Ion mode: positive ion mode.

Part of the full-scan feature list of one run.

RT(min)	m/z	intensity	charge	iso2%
4.12	450.079	1.4e3	1	-
4.12	431.068	1.5e2	-	-
4.14	773.119	8.9e3	1	11
4.14	1546.230	8.8e1	-	-
4.15	771.110	2.4e2	1	-
4.15	1339.223	8.8e1	-	-
4.16	565.086	6.3e3	-	-
4.16	566.115	3.6e3	1	7
4.16	547.104	4.0e2	1	9
4.16	1337.218	2.4e2	-	-
4.17	1129.204	1.3e2	1	31
4.18	587.096	8.5e1	-	-
4.18	551.098	8.4e1	-	-
4.19	181.046	8.5e1	-	-
4.28	597.357	1.6e2	-	-
4.29	596.124	5.0e3	1	8
4.29	433.084	5.0e2	1	-
4.29	648.027	2.0e2	-	-
4.29	1242.115	1.8e2	1	-
4.29	649.033	1.7e2	-	-
4.29	597.673	1.1e2	-	-
4.30	636.190	1.4e2	-	-
4.34	480.188	8.9e2	1	-
4.36	593.113	9.4e1	-	-
4.38	179.066	1.4e2	-	-
4.38	536.186	1.0e2	-	-
4.39	757.129	7.4e3	1	11
4.40	773.127	9.7e1	1	-
4.41	788.143	5.3e3	1	9
4.41	1574.250	1.7e2	1	-
4.41	819.122	1.6e2	-	-
4.41	627.909	9.5e1	-	-
4.41	841.057	8.7e1	-	-
4.42	626.132	4.6e3	1	9
4.42	482.202	9.0e2	1	-
4.42	463.093	2.6e2	1	-
4.42	1411.246	1.8e2	1	-
4.42	819.132	1.6e2	-	-
4.42	626.717	1.3e2	-	-
4.42	678.031	1.2e2	-	-
4.42	801.114	1.2e2	1	-
4.42	785.129	8.8e1	-	-
4.45	535.104	9.2e2	-	-
4.45	536.114	3.3e2	-	-
4.46	480.188	9.2e2	1	-
4.47	579.128	1.2e2	1	-
4.48	611.117	1.3e2	-	-
4.49	496.181	9.6e1	-	-
4.50	482.203	6.6e2	1	7
4.51	801.155	1.3e2	1	-
4.51	536.187	8.6e1	-	-
4.52	683.090	1.6e3	1	9
4.53	653.084	2.0e2	1	-
4.53	332.201	9.3e1	-	-
4.54	279.157	1.4e2	1	-
4.55	595.118	1.0e3	1	-
4.56	433.083	8.0e2	1	-
4.57	757.129	7.1e3	1	12
4.57	811.047	9.7e1	1	-
4.57	755.114	9.2e1	-	-
4.59	787.138	7.0e3	1	14
4.60	819.123	1.6e2	-	-
4.62	581.106	3.4e2	-	-
4.62	347.148	1.7e2	1	-
4.64	339.051	5.0e2	1	-
4.65	503.156	3.1e2	1	-
4.65	669.112	2.5e2	1	-
4.65	341.121	8.7e1	-	-
4.66	593.106	5.1e2	1	-
4.66	311.113	9.5e1	-	-
4.67	609.134	1.2e2	1	-
4.68	147.043	2.9e2	-	-
4.68	165.054	1.0e2	-	-
4.72	463.090	8.3e2	1	-
4.73	897.121	9.7e1	-	-
4.74	449.072	2.1e3	1	10
4.74	339.056	2.1e2	1	-
4.74	448.073	1.3e2	-	-
4.75	655.136	1.2e2	1	-
4.76	479.084	9.1e2	1	-
4.77	321.045	3.2e2	-	-
4.77	801.162	1.1e2	-	-
4.84	147.044	1.1e2	-	-
4.84	823.129	1.1e2	-	-
4.85	802.155	6.3e3	1	9
4.85	624.230	1.1e2	-	-
4.85	177.053	1.0e2	-	-
4.85	855.070	9.1e1	-	-
4.86	741.139	2.9e3	1	11
4.86	493.098	6.1e2	1	-
4.86	331.062	6.0e2	-	-
4.86	1571.274	1.1e2	1	-
4.87	1541.274	8.9e1	-	-
4.88	771.122	1.1e4	-	-
4.88	772.148	5.8e3	1	9
4.88	793.128	1.0e2	1	-
4.90	385.109	1.5e2	-	-
4.91	655.133	6.5e2	-	-
4.91	347.056	1.8e2	-	-
4.92	509.093	9.2e1	-	-
4.94	225.071	8.6e1	-	-
4.95	515.116	2.3e2	1	-
4.95	207.059	1.8e2	-	-
4.96	567.123	1.0e2	-	-
4.96	579.125	6.2e2	1	19
4.97	355.098	9.6e1	-	-
4.99	700.125	1.3e2	1	-
5.02	594.223	1.4e2	-	-
5.02	671.138	9.7e1	1	-
5.02	569.273	8.4e1	-	-
5.03	639.136	4.9e3	1	10
5.07	609.133	1.4e3	1	9
5.09	577.109	1.4e3	1	11
5.11	447.153	1.6e2	-	-
5.11	158.961	9.5e1	-	-
5.12	625.127	5.5e2	1	12
5.12	317.012	1.7e2	-	-
5.12	741.139	3.5e2	-	-
5.12	626.129	1.8e2	1	-
5.12	317.018	1.5e2	-	-
5.13	569.145	1.8e2	-	-
5.14	787.141	3.1e2	1	-
5.16	771.147	5.9e2	1	13
5.16	801.149	3.4e2	1	15
5.17	639.142	1.1e2	-	-
5.20	433.086	3.1e2	1	6
5.23	209.148	1.1e2	-	-
5.23	353.065	5.0e2	1	-
5.24	550.202	8.9e1	-	-
5.25	859.116	1.0e3	1	16
5.28	829.108	1.1e2	1	-
5.28	494.646	8.7e1	-	-
5.29	493.074	4.8e3	-	-
5.29	985.171	2.9e3	1	17
5.29	495.106	8.0e2	1	-
5.29	353.067	2.6e2	-	-
5.29	331.066	1.6e2	-	-
5.29	1038.080	1.3e2	1	-
5.29	588.028	8.4e1	-	-
5.30	494.090	2.6e3	-	-
5.30	492.094	1.8e2	-	-
5.30	757.133	1.3e2	-	-
5.31	955.163	3.2e2	1	-
5.31	522.209	1.7e2	-	-
5.31	331.063	1.3e2	-	-
5.33	463.087	1.8e3	1	7
5.33	214.170	6.3e2	1	-
5.34	845.136	1.3e2	-	-
5.40	520.195	1.3e2	1	-
5.46	659.146	1.7e2	-	-
5.50	831.158	6.1e2	1	15
5.51	494.104	1.7e2	1	-
5.51	745.147	8.4e1	-	-
5.52	771.150	2.2e2	1	-
5.53	719.157	9.0e2	1	13
5.53	515.115	3.0e2	1	-
5.53	754.192	1.3e2	-	-
5.54	689.152	1.1e3	1	11
5.54	759.148	9.9e1	1	-
5.56	801.155	3.3e2	1	17
5.57	635.239	9.6e1	-	-
5.58	595.252	1.6e2	1	-
5.58	433.217	1.4e2	-	-
5.63	659.147	3.2e2	1	-
5.64	719.154	1.5e2	-	-
5.67	803.176	9.3e1	-	-
5.67	801.155	4.3e2	1	-
5.70	567.131	9.5e1	1	-
5.72	741.148	1.1e2	-	-
5.72	689.150	1.2e3	1	-
5.73	579.088	1.1e2	1	-
5.75	771.149	2.1e2	1	-
5.77	213.142	9.9e1	-	-
5.78	411.012	6.0e2	1	9
5.78	331.064	9.1e1	-	-
5.79	1123.078	9.2e1	-	-
5.81	579.091	9.2e1	-	-
6.05	699.135	2.7e2	1	-
6.08	659.147	1.0e2	-	-
6.08	775.141	9.3e1	1	-
6.12	689.152	1.9e2	1	-
6.29	287.043	1.5e2	-	-
6.73	158.961	1.2e2	1	-
6.82	285.158	1.0e2	-	-
7.04	332.066	1.4e2	-	-
7.11	331.062	8.4e2	-	-
7.11	332.069	2.0e2	-	-
7.11	195.132	1.8e2	-	-
7.12	352.206	1.0e2	-	-
7.14	527.117	3.5e2	1	8
7.15	528.116	1.0e2	1	-
7.18	301.055	1.2e2	-	-
7.19	713.326	2.2e2	1	44
7.20	352.203	1.5e2	-	-
7.20	383.131	1.2e2	-	-
7.20	275.185	8.4e2	-	-
7.20	351.193	6.2e2	-	-
7.20	710.312	6.1e2	-	-
7.20	293.196	6.1e2	1	-
7.20	711.315	4.5e2	1	-
7.20	195.134	2.5e2	1	-
7.20	276.192	2.2e2	1	-
7.20	364.114	1.9e2	-	-
7.20	681.363	1.5e2	1	-
7.20	679.389	9.8e1	-	-
7.20	149.133	9.7e1	-	-
7.35	527.119	2.3e2	1	-
7.42	158.961	1.3e2	-	-
7.53	714.338	1.9e2	-	-
7.56	165.125	1.3e2	1	-
7.57	353.209	3.3e2	1	-
7.58	147.117	1.1e2	-	-
7.63	482.205	9.5e1	-	-
7.63	149.133	9.1e1	-	-
7.65	353.211	5.1e2	-	-
7.65	295.213	4.4e2	1	-
7.65	714.342	4.0e2	-	-
7.65	715.349	3.1e2	1	64
7.65	277.205	3.1e2	1	-
7.65	195.133	2.8e2	-	-
7.65	599.275	1.4e2	1	-
7.65	354.219	1.3e2	-	-
7.66	598.272	2.3e2	-	-
7.66	385.148	9.4e1	-	-
7.74	279.079	1.0e2	-	-
7.75	197.150	1.2e2	1	-
7.75	238.058	9.8e1	-	-
7.75	453.250	8.8e1	-	-
7.75	179.138	4.1e2	-	-
7.75	482.200	3.3e2	1	13
7.75	161.130	3.2e2	1	-
7.75	271.075	9.4e1	-	-
7.76	269.073	1.2e2	-	-
8.02	549.264	1.8e2	1	-
8.03	567.278	8.5e1	1	-
8.24	158.961	1.3e2	-	-
8.87	158.961	1.2e2	-	-
8.96	433.220	9.3e1	-	-
8.97	418.198	1.4e2	-	-
9.23	432.211	3.1e2	1	-
9.23	418.194	1.5e2	1	-
9.23	105.074	1.1e2	-	-
9.23	404.185	1.0e2	-	-
9.23	409.137	2.1e2	-	-
9.24	387.155	8.8e2	1	-
9.25	418.199	1.6e2	1	-
10.13	497.278	1.9e2	1	-
10.13	730.221	1.3e2	-	-
10.13	695.349	8.5e1	-	-
10.14	700.301	1.6e2	-	-
10.15	335.244	8.7e1	-	-
10.16	354.253	1.2e2	-	-
10.16	731.237	8.7e1	-	-
10.16	261.211	8.3e1	-	-
10.19	730.232	1.4e2	-	-
10.23	367.128	9.6e1	-	-
10.28	701.285	8.6e1	-	-
10.33	367.126	9.9e1	-	-
10.39	704.272	9.4e1	-	-
10.43	367.124	1.5e2	-	-
10.43	1375.605	8.4e1	-	-
10.45	677.319	1.1e2	-	-
10.45	706.274	8.6e1	-	-
10.46	515.284	9.0e1	1	-
10.47	497.275	3.2e2	1	-
10.47	659.313	3.0e2	1	11
10.47	730.222	2.6e2	1	-
10.48	699.298	1.1e3	1	18
10.48	353.246	8.9e2	-	-
10.48	694.344	5.2e2	1	13
10.48	730.227	2.7e2	1	-
10.48	705.275	1.8e2	2	-
10.48	1375.586	1.0e2	1	-
10.49	335.242	2.0e2	1	-
10.49	261.212	1.7e2	-	-
10.58	476.245	2.9e2	1	-
10.64	518.285	7.2e2	-	-
10.71	731.226	8.5e1	-	-
10.72	701.293	9.0e1	-	-
10.74	700.305	1.9e2	-	-
10.74	730.228	1.3e2	-	-
10.75	261.210	8.8e1	-	-
10.81	476.251	1.1e2	-	-
10.82	476.243	1.0e2	-	-
10.87	518.289	2.0e2	1	-
11.08	278.211	8.3e1	-	-
11.10	277.203	4.1e2	-	-
11.25	505.222	1.0e2	-	-
11.27	333.224	3.6e2	1	-
11.30	487.211	8.7e1	-	-
11.34	478.257	1.1e3	1	6
11.39	520.296	2.4e3	1	-
11.40	561.226	9.4e1	-	-
11.41	522.264	3.6e2	-	-
11.42	561.235	9.6e1	-	-
11.42	635.152	1.1e2	1	51
11.43	579.239	4.1e2	1	-
11.44	497.276	1.7e2	-	-
11.44	546.321	1.2e2	1	-
11.46	261.213	1.3e2	1	12
11.46	560.335	1.2e2	-	-
11.47	353.247	5.5e2	1	-
11.47	532.310	1.4e2	-	-
11.47	1051.522	1.1e2	1	-
11.48	537.262	5.0e2	1	15
11.48	337.256	1.1e2	-	-
11.49	522.247	3.2e2	1	-
11.49	523.246	9.2e1	-	-
11.64	335.240	2.4e2	1	-
11.69	261.212	9.7e1	-	-
11.70	532.312	9.5e1	-	-
11.71	538.270	1.1e2	-	-
11.83	337.255	1.5e2	1	-
11.83	279.220	1.2e2	-	-
11.99	454.265	1.8e2	-	-
12.02	335.243	2.5e2	1	-
12.03	433.210	1.3e2	-	-
12.16	455.259	8.4e1	-	-
12.19	454.262	4.6e2	1	-
12.24	496.302	1.2e3	1	-
12.30	523.324	1.3e2	-	-
12.33	522.316	4.5e2	-	-
13.04	711.404	1.1e2	-	-
13.05	711.415	1.2e2	-	-
13.05	873.448	1.0e2	1	-
13.06	895.424	1.7e2	-	-
13.06	531.368	1.6e2	1	-
13.06	873.436	1.0e2	1	-
13.06	549.380	9.7e1	-	-
13.15	531.367	1.1e2	-	-
13.28	337.255	4.1e2	1	5
13.28	435.223	1.1e2	-	-
13.29	417.214	1.9e2	1	-
13.29	457.204	1.1e2	-	-
13.52	337.258	1.2e2	-	-
13.58	270.087	9.1e1	-	-
13.60	893.409	1.1e2	-	-
13.61	448.228	8.6e1	-	-
13.63	465.230	4.3e2	1	-
13.64	311.240	1.0e3	-	-
13.64	539.151	2.2e2	1	-
13.65	505.218	3.6e2	1	-
13.65	447.223	3.3e2	1	8
13.65	483.238	1.7e2	1	-
13.65	987.434	8.7e1	-	-
13.66	447.220	3.1e2	1	9
13.66	312.247	2.6e2	-	-
13.66	965.449	2.0e2	1	-
13.66	302.964	1.0e2	-	-
13.67	270.084	9.5e1	-	-
13.68	541.149	9.2e1	-	-
13.75	336.310	8.8e1	-	-
13.82	524.330	1.1e2	-	-
14.09	263.223	8.8e1	-	-
14.13	352.304	1.4e2	1	-
14.16	279.217	5.5e2	-	-
14.16	335.135	2.3e2	-	-
14.16	280.224	1.3e2	-	-
14.16	337.131	1.0e2	-	-
14.23	733.387	8.8e2	1	13
14.23	531.365	6.8e2	1	9
14.23	711.408	3.9e2	1	14
14.23	549.374	3.3e2	1	-
14.23	728.431	1.6e2	1	-
14.23	497.276	1.5e2	1	-
14.23	335.243	1.1e2	1	-
14.23	465.239	9.5e1	-	-
14.24	384.171	1.6e2	2	-
14.24	739.363	9.8e1	2	-
14.31	600.367	3.3e2	1	-
14.31	633.366	2.3e2	1	-
14.32	600.372	3.8e2	1	-
14.32	617.367	2.0e2	1	-
14.32	599.363	1.9e2	-	-
14.32	616.361	1.4e2	-	-
14.34	465.232	8.9e1	-	-
14.64	256.254	2.4e2	1	-
14.66	637.255	6.8e2	1	-
14.66	659.239	1.7e2	1	-
14.68	529.346	1.4e2	-	-
14.68	732.376	1.3e2	-	-
14.68	726.416	1.1e2	-	-
14.69	529.352	1.7e2	1	-
14.71	507.231	9.2e1	-	-
14.76	447.220	1.5e2	-	-
14.77	731.371	2.9e2	-	-
14.77	465.231	1.5e2	-	-
14.77	673.375	8.3e1	1	-
14.82	505.219	1.2e2	-	-
14.83	507.229	1.2e2	-	-
14.87	282.266	1.9e2	-	-
14.98	243.877	8.4e1	-	-
14.99	337.148	1.4e2	1	45
15.04	243.877	8.4e1	-	-
15.09	112.520	9.3e1	-	-
15.11	111.524	1.6e2	-	-
15.11	184.983	1.5e2	-	-
15.11	308.279	9.2e1	-	-
15.12	143.962	1.2e2	-	-
15.13	112.018	4.5e2	-	-
